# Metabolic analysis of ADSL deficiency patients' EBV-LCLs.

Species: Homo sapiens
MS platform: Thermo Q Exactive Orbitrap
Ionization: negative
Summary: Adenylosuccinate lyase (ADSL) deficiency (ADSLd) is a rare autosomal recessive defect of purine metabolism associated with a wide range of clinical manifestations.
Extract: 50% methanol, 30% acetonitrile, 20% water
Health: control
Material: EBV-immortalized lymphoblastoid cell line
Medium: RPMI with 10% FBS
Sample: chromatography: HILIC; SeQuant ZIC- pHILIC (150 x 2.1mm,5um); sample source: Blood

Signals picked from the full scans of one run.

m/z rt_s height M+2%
94.981 8 5.2e6 -
94.981 12 5.2e6 -
87.045 16 1.3e6 -
93.035 17 4.0e6 -
138.020 17 9.7e5 -
87.045 22 1.4e6 -
93.035 30 3.9e6 -
91.022 30 1.8e6 -
94.981 45 5.4e6 -
87.045 48 1.3e6 -
94.981 50 5.5e6 -
87.045 60 1.4e6 -
885.552 74 5.4e6 -
788.548 74 3.3e6 36
747.520 74 2.3e6 -
836.546 74 1.9e6 -
834.532 74 1.5e6 -
293.180 77 7.6e6 4
325.185 77 3.0e6 4
339.200 77 2.0e6 6
766.539 77 1.3e6 -
337.206 77 9.4e5 -
265.148 78 5.9e7 4
311.169 78 3.4e6 5
655.423 78 3.1e6 11
101.061 78 2.4e6 -
309.175 78 1.4e6 -
746.515 78 1.3e6 -
297.153 78 1.3e6 -
283.265 79 4.3e6 2
281.249 79 1.3e6 -
279.127 79 1.1e6 -
255.233 81 6.2e6 1
277.145 81 3.0e6 -
792.541 81 2.2e6 -
820.573 82 6.2e6 14
846.589 82 2.6e6 -
303.145 82 2.3e6 -
227.202 82 1.8e6 -
848.603 82 1.5e6 14
818.557 82 1.3e6 -
199.170 83 3.5e6 -
374.245 84 1.1e7 3
763.563 86 1.7e6 18
395.244 87 1.7e7 4
333.092 89 1.9e7 4
192.049 89 8.5e6 5
289.102 89 1.7e6 -
165.041 92 1.0e6 -
237.125 97 7.8e6 -
190.054 98 5.2e6 -
202.109 98 2.1e6 -
129.056 98 1.5e6 -
192.067 98 1.2e6 -
135.045 100 1.0e6 -
84.009 100 1.0e6 -
169.098 102 2.6e6 -
100.986 103 2.3e6 -
116.929 103 1.6e6 -
87.045 103 1.5e6 -
218.103 105 1.1e7 1
94.981 112 6.0e6 -
75.009 112 2.9e6 -
75.009 117 4.2e7 -
143.108 120 1.4e6 -
87.045 124 1.4e6 -
101.061 125 2.6e6 -
91.022 125 2.0e6 -
105.936 125 1.1e6 -
75.009 127 8.6e7 -
115.077 131 2.1e6 -
214.833 132 4.2e6 -
123.902 132 4.0e6 -
223.798 132 3.4e6 -
225.796 132 1.9e6 -
301.768 132 1.4e6 -
107.934 132 1.3e6 -
125.900 132 1.2e6 -
132.868 134 9.5e6 -
294.765 134 6.8e6 62
134.865 134 6.4e6 -
205.832 134 4.7e6 -
383.698 134 4.2e6 87
171.012 134 3.9e6 -
212.835 134 3.6e6 -
114.936 134 3.3e6 -
285.800 134 2.9e6 50
221.801 134 2.7e6 -
136.863 134 2.5e6 -
303.766 134 2.3e6 57
203.869 134 2.2e6 -
91.022 134 2.2e6 -
283.802 134 2.2e6 -
381.700 134 1.9e6 -
472.631 134 1.8e6 -
474.629 134 1.8e6 -
312.732 134 1.8e6 -
205.867 134 1.7e6 -
132.929 134 1.6e6 -
387.694 134 1.4e6 -
